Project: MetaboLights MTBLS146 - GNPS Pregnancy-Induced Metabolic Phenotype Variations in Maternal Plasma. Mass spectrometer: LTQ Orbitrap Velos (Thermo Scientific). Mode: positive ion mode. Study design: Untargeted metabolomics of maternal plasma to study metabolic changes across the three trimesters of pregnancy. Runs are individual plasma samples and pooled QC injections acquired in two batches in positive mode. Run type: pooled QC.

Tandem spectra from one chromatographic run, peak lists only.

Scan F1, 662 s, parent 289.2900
<5%: 89.0808 | 5-20%: 107.0837 / 271.3409 | >20%: 88.1228 / 106.1162

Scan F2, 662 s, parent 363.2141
<5%: 171.0988 / 185.1117 / 187.1181 / 209.2306 / 225.1934 / 239.2714 / 243.2525 / 263.2305 / 265.2303 / 301.3467 / 335.2527 | 5-20%: 121.1100 / 223.1782 / 241.1916 / 249.2118 / 251.2002 / 269.2408 / 279.2444 / 281.2621 / 285.2928 / 291.2305 / 299.2904 / 315.2663 | >20%: 267.2268 / 297.2635 / 309.2604 / 327.2910 / 345.3096

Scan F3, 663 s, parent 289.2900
<5%: 89.1103 / 102.1322 | 5-20%: 107.1246 | >20%: 106.1242

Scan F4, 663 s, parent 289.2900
<5%: 89.1516 / 226.3831 / 245.3783 | 5-20%: 102.1626 / 107.1525 / 244.3461 | >20%: 88.1422 / 106.1466 / 270.4072 / 271.3725

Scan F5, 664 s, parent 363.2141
<5%: 147.1519 / 171.1775 / 185.1931 / 187.1318 / 201.1702 / 209.1918 / 225.2347 / 239.2273 / 273.2912 / 335.2937 | 5-20%: 121.1367 / 223.2088 / 241.2349 / 249.2748 / 251.2305 / 263.2364 / 269.2677 / 279.2831 / 281.3002 / 285.2595 / 291.2988 / 299.3221 / 315.3252 | >20%: 267.2720 / 297.2911 / 309.2866 / 327.3506 / 345.3331

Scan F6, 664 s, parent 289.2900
<5%: 89.1176 | 5-20%: 107.1121 | >20%: 88.1157 / 106.1227

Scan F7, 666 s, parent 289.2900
<5%: 89.0981 / 107.1000 | 5-20%: 88.1209 / 244.2889 | >20%: 106.1264 / 270.3290

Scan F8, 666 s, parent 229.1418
<5%: 110.1307 / 112.1378 / 117.0902 / 119.0294 / 135.1472 / 148.1363 / 155.0943 / 159.0839 / 173.1589 / 183.2232 / 184.0116 / 185.2026 / 199.0881 / 212.9105 / 214.1612 / 215.0536 | 5-20%: 111.1206 / 141.1696 / 187.0568 / 193.0959 / 197.0763 / 201.1595 | >20%: 129.1040 / 147.0775 / 176.1567 / 194.1373 / 211.1380 / 212.1819

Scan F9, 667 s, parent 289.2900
5-20%: 89.0940 / 107.1251 | >20%: 88.1082 / 106.1260 / 271.3409

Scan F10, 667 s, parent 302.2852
<5%: 90.0822 / 115.1175 / 116.1244 / 129.0697 / 141.0995 / 159.1765 / 165.1669 / 189.1768 / 207.1461 / 219.1545 / 220.2615 / 225.1937 / 258.2554 | 5-20%: 103.1162 / 131.1269 / 150.1105 / 155.1835 / 158.1615 / 173.1704 / 176.1739 / 228.2549 / 246.2883 | >20%: 104.1080 / 132.1333 / 183.1721 / 201.1742 / 202.1608 / 285.2838

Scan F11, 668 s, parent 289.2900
<5%: 89.1170 / 226.2954 / 245.3767 | 5-20%: 102.1646 / 107.1391 / 244.3651 | >20%: 88.1401 / 106.1378 / 270.4101 / 271.3917

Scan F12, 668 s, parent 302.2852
<5%: 89.0973 / 90.1164 / 99.1072 / 115.0773 / 122.0976 / 129.0586 / 141.1074 / 155.1163 / 165.1920 / 184.1786 / 207.1590 / 219.1732 / 225.2382 / 258.2137 | 5-20%: 103.1108 / 131.1382 / 150.1638 / 158.1521 / 173.1417 / 176.1615 / 228.2638 / 246.2793 | >20%: 104.1177 / 132.1027 / 183.1613 / 201.1703 / 202.1586 / 285.2603

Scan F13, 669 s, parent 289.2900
<5%: 118.1410 / 189.1912 / 191.2179 / 242.2807 / 246.2307 / 257.1331 | >20%: 107.1413 / 245.2918

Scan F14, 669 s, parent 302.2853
<5%: 90.0366 / 115.0748 / 116.1294 / 127.1533 / 129.0624 / 141.1040 / 157.0670 / 159.1251 / 207.2195 / 219.1490 / 225.1368 / 258.3064 | 5-20%: 103.0628 / 131.1250 / 150.1085 / 155.1276 / 158.1612 / 173.1263 / 176.1378 / 220.1796 / 228.2416 / 246.2744 | >20%: 104.0795 / 132.0892 / 183.1337 / 201.1468 / 202.1460 / 285.2762

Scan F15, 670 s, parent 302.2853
<5%: 101.1370 / 115.0906 / 122.1373 / 129.1334 / 155.1290 / 157.1505 / 159.1564 / 184.1963 / 189.1951 / 219.2417 / 220.2367 / 225.2650 | 5-20%: 103.1155 / 131.1203 / 150.0529 / 158.1525 / 173.1118 / 176.1483 / 246.2960 | >20%: 104.1160 / 132.1302 / 183.1479 / 201.1935 / 202.1696 / 285.2792

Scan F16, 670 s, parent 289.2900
<5%: 89.1120 / 103.1086 | 5-20%: 107.1293 | >20%: 88.1208 / 106.1421

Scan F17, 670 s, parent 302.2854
<5%: 90.0965 / 99.1038 / 115.1030 / 122.1513 / 127.1706 / 129.1148 / 141.1213 / 170.2216 / 184.2122 / 219.2335 / 220.2170 / 225.2352 / 258.2968 | 5-20%: 103.1423 / 131.1532 / 150.1435 / 155.1647 / 158.1934 / 173.1679 / 176.1703 / 228.2538 / 246.3087 | >20%: 104.1145 / 132.1678 / 183.1431 / 201.1886 / 202.1720 / 285.2915

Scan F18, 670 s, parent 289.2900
<5%: 90.0465 / 109.1251 / 174.1872 / 189.1821 / 201.2120 / 202.2180 / 215.2128 / 229.2902 / 247.2278 / 257.2766 | >20%: 107.1349

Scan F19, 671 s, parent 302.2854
<5%: 90.0746 / 115.0890 / 116.1061 / 129.0977 / 130.1097 / 141.1075 / 155.1787 / 159.1363 / 184.1719 / 207.1559 / 219.1373 / 220.1926 / 258.2346 | 5-20%: 103.1072 / 150.1251 / 158.1424 / 173.1157 / 176.1217 / 228.2677 / 246.2415 / 284.3025 | >20%: 104.0846 / 131.1133 / 132.0887 / 183.1531 / 201.1361 / 202.1299 / 285.2200

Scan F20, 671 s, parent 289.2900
<5%: 107.8990 / 173.1631 / 187.1555 / 211.1334 / 245.9651 | 5-20%: 257.2150 / 271.9958 | >20%: 107.1349

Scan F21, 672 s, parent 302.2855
<5%: 90.1037 / 99.0868 / 114.9878 / 116.0848 / 122.1318 / 129.1136 / 141.0954 / 155.0941 / 159.1003 / 207.2180 / 219.1351 / 240.2495 / 258.1883 | 5-20%: 103.0726 / 150.1140 / 158.1362 / 173.1355 / 176.1201 / 220.2034 / 228.2244 / 246.2953 | >20%: 104.1037 / 131.0923 / 132.1078 / 183.1151 / 201.1483 / 202.1304 / 285.2366

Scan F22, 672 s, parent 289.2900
5-20%: 108.1143 / 179.1742 / 195.0492 / 215.2298 / 246.1593 / 253.3132 / 256.2067 / 260.2561 | >20%: 90.1013 / 188.2327 / 201.2568 / 202.2235 / 217.1486 / 227.1909 / 231.2144 / 232.2326 / 243.1595 / 257.2295 / 272.1732

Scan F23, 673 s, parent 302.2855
<5%: 129.0925 / 155.1301 / 157.1271 / 184.2246 / 207.1439 / 219.2273 | 5-20%: 103.1235 / 158.1713 / 173.1907 / 176.1928 / 220.2714 | >20%: 104.1347 / 131.1282 / 132.1427 / 183.1942 / 201.1993 / 202.2014 / 285.3134

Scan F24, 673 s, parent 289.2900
<5%: 95.0038 / 113.0247 / 119.1531 / 130.9430 / 133.1527 / 134.1544 / 215.1425 / 224.9648 / 229.2395 / 232.2679 / 246.1955 / 257.0620 / 261.2715 | 5-20%: 271.9742 | >20%: 89.1117 / 107.1257 / 245.2740

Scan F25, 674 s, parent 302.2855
<5%: 90.0560 / 115.0933 / 116.1252 / 122.0992 / 129.1135 / 141.1387 / 157.1871 / 159.1689 / 170.2181 / 207.2091 / 219.1152 / 220.2785 / 258.2496 | 5-20%: 103.1218 / 150.1239 / 155.1264 / 158.1730 / 173.1718 / 176.1541 / 228.2729 / 246.2841 | >20%: 104.1040 / 131.1107 / 132.1349 / 183.1743 / 201.1474 / 202.1589 / 285.2844

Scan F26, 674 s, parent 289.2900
<5%: 90.1263 / 91.1082 / 137.0213 / 145.1713 / 188.2058 / 203.1599 / 211.1758 / 225.2093 / 246.2805 / 247.2416 / 274.3359 | 5-20%: 202.2194 / 257.1115 | >20%: 107.1469

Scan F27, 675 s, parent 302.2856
<5%: 75.0558 / 90.0881 / 99.1203 / 115.1063 / 129.1210 / 145.0739 / 157.1344 / 159.1609 / 184.1513 / 189.2295 / 207.1786 / 219.2545 / 220.1798 / 225.2233 | 5-20%: 103.1040 / 150.1249 / 155.1401 / 158.1889 / 173.1531 / 228.2372 / 246.2833 | >20%: 104.1244 / 131.1540 / 132.1265 / 183.1739 / 201.1932 / 202.1820 / 285.3101

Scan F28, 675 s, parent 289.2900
<5%: 107.1620 / 226.3520 | 5-20%: 88.1214 / 102.1644 / 244.3746 / 271.3807 | >20%: 106.1768 / 270.3949

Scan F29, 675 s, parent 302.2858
<5%: 89.1180 / 90.1113 / 101.0996 / 115.1280 / 127.0947 / 129.1369 / 141.1327 / 157.1930 / 159.1484 / 184.1978 / 207.2100 / 219.2268 / 220.2045 / 258.3244 | 5-20%: 103.1209 / 150.1332 / 158.1608 / 173.1489 / 176.2035 / 228.2230 / 246.2868 | >20%: 104.1209 / 131.1242 / 132.1311 / 183.1851 / 201.1762 / 202.1703 / 285.3013

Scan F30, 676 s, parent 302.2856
<5%: 90.1183 / 97.1254 / 99.1272 / 115.1520 / 122.1387 / 141.1589 / 184.1742 / 207.2299 / 220.2586 / 225.2250 | 5-20%: 103.1305 / 131.1750 / 150.1510 / 173.1694 / 176.1959 | >20%: 104.1419 / 132.1543 / 183.2057 / 201.1999 / 202.2026 / 285.2839

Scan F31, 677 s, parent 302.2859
<5%: 90.0690 / 113.1392 / 115.1022 / 116.1199 / 122.1454 / 141.1252 / 157.0727 / 159.1133 / 170.2072 / 207.2422 / 219.1854 / 220.2794 / 258.2563 | 5-20%: 103.0763 / 131.0863 / 150.0787 / 155.0916 / 158.1589 / 173.1126 / 176.1417 / 228.2126 / 246.2494 | >20%: 104.0922 / 132.0930 / 183.1324 / 201.1428 / 202.1201 / 285.2225

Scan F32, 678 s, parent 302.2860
<5%: 75.1005 / 89.1067 / 101.0804 / 115.1004 / 122.1208 / 127.1504 / 157.1448 / 159.1170 / 184.1542 / 207.2152 / 219.2061 / 220.2735 | 5-20%: 103.1351 / 141.1402 / 150.1206 / 155.1295 / 158.1856 / 173.1481 / 176.1599 / 228.2663 / 246.2941 | >20%: 104.1140 / 131.1166 / 132.1274 / 183.1571 / 201.1599 / 202.1530 / 285.2541

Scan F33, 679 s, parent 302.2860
<5%: 89.0918 / 90.0659 / 99.0941 / 115.0820 / 127.1458 / 129.1087 / 141.0697 / 155.1330 / 159.0858 / 184.1914 / 207.2035 / 219.1215 / 220.1782 / 258.2333 | 5-20%: 103.0784 / 150.1172 / 158.1558 / 173.1366 / 176.1606 / 228.2260 / 246.2681 | >20%: 104.1041 / 131.1095 / 132.0977 / 183.1608 / 201.1504 / 202.1288 / 285.2260

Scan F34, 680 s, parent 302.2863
<5%: 90.1011 / 99.1239 / 115.1104 / 127.0883 / 129.1156 / 141.1419 / 157.0900 / 159.1402 / 170.1842 / 219.1916 / 220.1671 / 258.2773 | 5-20%: 103.1132 / 150.1108 / 155.1439 / 158.1687 / 173.1278 / 176.1602 / 228.2276 / 246.2487 / 284.3556 / 285.2380 | >20%: 104.0996 / 131.1349 / 132.1078 / 183.1438 / 201.1620 / 202.1491

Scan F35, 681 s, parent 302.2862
<5%: 89.1100 / 99.0748 / 101.1245 / 115.1045 / 122.1080 / 129.1376 / 141.1461 / 155.1378 / 157.1203 / 159.1143 / 170.2084 / 220.1866 / 240.2988 / 258.2712 | 5-20%: 103.1042 / 150.1213 / 158.1477 / 173.1598 / 176.1292 / 228.2548 / 246.2518 / 285.2793 | >20%: 104.0982 / 131.1273 / 132.1169 / 183.1561 / 201.1596 / 202.1609

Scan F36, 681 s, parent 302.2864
<5%: 75.1034 / 90.0979 / 115.0949 / 116.1239 / 122.1238 / 127.1664 / 130.1304 / 155.1088 / 157.1140 / 159.1150 / 170.1920 / 184.2321 / 219.1151 / 220.2197 | 5-20%: 103.1016 / 150.0912 / 158.1483 / 173.1403 / 176.1567 / 183.1625 / 228.2406 / 246.2901 / 285.2526 | >20%: 104.0980 / 131.1243 / 132.1192 / 201.1608 / 202.1300

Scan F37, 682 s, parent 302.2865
<5%: 75.1005 / 90.0910 / 99.1086 / 116.1354 / 130.1700 / 141.1842 / 155.1256 / 159.1635 / 170.1942 / 184.1907 / 219.2465 / 220.2090 / 258.2369 / 285.2188 | 5-20%: 103.1044 / 150.1235 / 158.1396 / 173.1520 / 176.1648 / 183.1404 / 228.2504 / 246.2877 / 284.3320 | >20%: 104.1060 / 131.1193 / 132.0867 / 201.1271 / 202.1384

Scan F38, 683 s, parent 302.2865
<5%: 90.0993 / 115.1353 / 122.1388 / 129.1393 / 155.1563 / 157.1385 / 159.1661 / 184.1549 / 214.2542 / 219.1269 / 220.2069 / 245.2051 / 259.2809 / 270.3177 / 285.2605 | 5-20%: 103.0978 / 150.1567 / 158.1899 / 173.1486 / 176.1621 / 183.1862 / 228.2603 / 258.2623 | >20%: 104.1227 / 131.1461 / 132.1250 / 201.1928 / 202.1974

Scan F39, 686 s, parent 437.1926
<5%: 159.0998 / 169.1091 / 243.2410 / 259.1516 / 304.2245 / 377.2737 / 391.3434 / 393.3039 / 401.3576 / 405.2108 / 418.4183 / 420.3407 | 5-20%: 407.2677 / 419.2756 | >20%: 303.2383

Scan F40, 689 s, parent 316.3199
<5%: 107.1431 / 134.1154 / 145.1054 / 205.0875 / 216.2205 / 218.1762 / 228.2159 / 245.1104 / 257.2392 / 259.2746 / 260.2353 / 261.1656 / 274.3183 / 275.3150 / 281.2704 / 284.1246 / 286.1441 / 287.1399 / 288.2032 / 289.1834 / 301.2386 / 307.0024 | 5-20%: 146.1907 / 271.1664 / 273.2027 / 285.1605 | >20%: 102.1267 / 106.1185

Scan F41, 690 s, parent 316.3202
<5%: 107.0973 / 145.1847 / 176.1936 / 233.2220 / 245.1612 / 253.3160 / 258.3266 / 259.2883 / 260.3254 / 261.2404 / 281.3005 / 286.1100 / 287.2696 / 288.2428 / 289.2476 / 300.2730 / 301.2826 / 306.8075 / 308.0184 | 5-20%: 118.1221 / 146.1699 / 215.2287 / 270.2891 / 271.1664 / 274.2582 / 284.1924 / 285.2036 | >20%: 106.1403

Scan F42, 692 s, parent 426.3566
<5%: 139.1405 / 213.1606 / 246.3095 / 383.1110 / 395.2552 / 399.1721 / 409.3567 | 5-20%: 135.1591 / 144.1422 / 149.1816 / 153.1866 / 157.0902 / 163.1920 / 167.1877 / 181.2289 / 191.1898 / 195.1656 / 209.2317 / 227.1717 / 241.2273 / 325.3419 / 408.4216 | >20%: 255.2566 / 269.2765 / 283.2783 / 297.3109 / 311.3520 / 367.3561

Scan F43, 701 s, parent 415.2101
<5%: 145.0715 / 151.1630 / 201.1355 / 215.1722 / 217.2359 / 229.2196 / 243.2740 / 252.2649 / 259.1675 / 301.2504 / 303.2391 / 333.4040 / 369.3956 / 383.3723 | 5-20%: 127.0475 / 133.1149 / 247.1360 / 277.1762 / 279.2169 / 302.2636 / 321.3570 / 322.3604 / 339.3250 / 359.2439 / 397.3713 | >20%: 119.1243 / 295.2119 / 340.3988

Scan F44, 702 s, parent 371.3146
<5%: 297.0627 / 343.2306 / 352.6654 / 353.3755 | 5-20%: 111.0936 / 311.1152 / 339.1932 / 355.1663 | >20%: 129.1010 / 147.0579 / 241.1807 / 259.2226

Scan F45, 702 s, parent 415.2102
<5%: 151.1124 / 217.2020 / 229.2609 / 243.2898 / 244.2834 / 251.2158 / 253.3064 / 259.2074 / 271.2607 / 303.2249 / 327.1441 / 356.4111 / 369.3671 / 383.3880 / 387.4620 | 5-20%: 127.0699 / 133.1245 / 247.1135 / 277.1712 / 279.2855 / 301.2587 / 302.2605 / 339.3950 / 359.2638 / 397.3943 | >20%: 119.1420 / 295.2262 / 340.3812

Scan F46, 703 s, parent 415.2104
5-20%: 127.0672 / 151.1932 / 189.0988 / 201.1782 / 203.1951 / 215.2144 / 217.2439 / 229.2191 / 243.2948 / 247.1411 / 259.1677 / 271.2819 / 279.2283 / 301.2607 / 303.2662 / 333.3246 / 369.4028 / 383.3202 | >20%: 133.1020 / 277.1815 / 295.2273 / 302.2739 / 321.3701 / 322.3746 / 339.3912 / 340.3875 / 359.2367 / 397.3844

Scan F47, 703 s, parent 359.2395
<5%: 199.1226 / 234.1830 / 247.1116 / 257.2883 / 269.2592 / 312.2148 / 316.3879 / 343.2744 | 5-20%: 167.1550 / 249.2394 / 271.1454 / 285.0701 / 309.3224 / 315.3284 / 323.2877 / 328.0675 / 329.3179 / 331.2867 / 342.3781 / 345.3555 | >20%: 185.0807 / 299.0894 / 303.2355 / 313.3263 / 327.2597 / 340.4235 / 341.3048

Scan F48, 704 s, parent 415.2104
<5%: 151.1520 / 189.0773 / 215.1396 / 229.1673 / 243.2649 / 244.2617 / 303.2892 / 371.1892 | 5-20%: 127.0432 / 133.0871 / 247.1414 / 259.1731 / 271.3094 / 277.1749 / 279.1936 / 301.2372 / 302.2113 / 321.3547 / 322.3517 / 359.2313 / 369.3376 / 383.3102 | >20%: 119.0967 / 295.1526 / 339.3804 / 340.3690 / 396.4474 / 397.3551

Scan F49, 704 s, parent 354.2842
<5%: 119.0911 / 163.1309 / 266.9646 / 308.2740 / 322.1845 / 335.2418 | >20%: 103.1264 / 175.0616 / 337.3081

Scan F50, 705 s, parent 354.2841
<5%: 163.1749 / 267.0756 / 322.2977 / 335.1777 | >20%: 103.1207 / 175.1181 / 337.3404

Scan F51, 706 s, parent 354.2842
<5%: 119.0949 / 163.1094 / 267.2530 / 308.2717 / 322.2484 | >20%: 103.1245 / 175.1087 / 337.3510
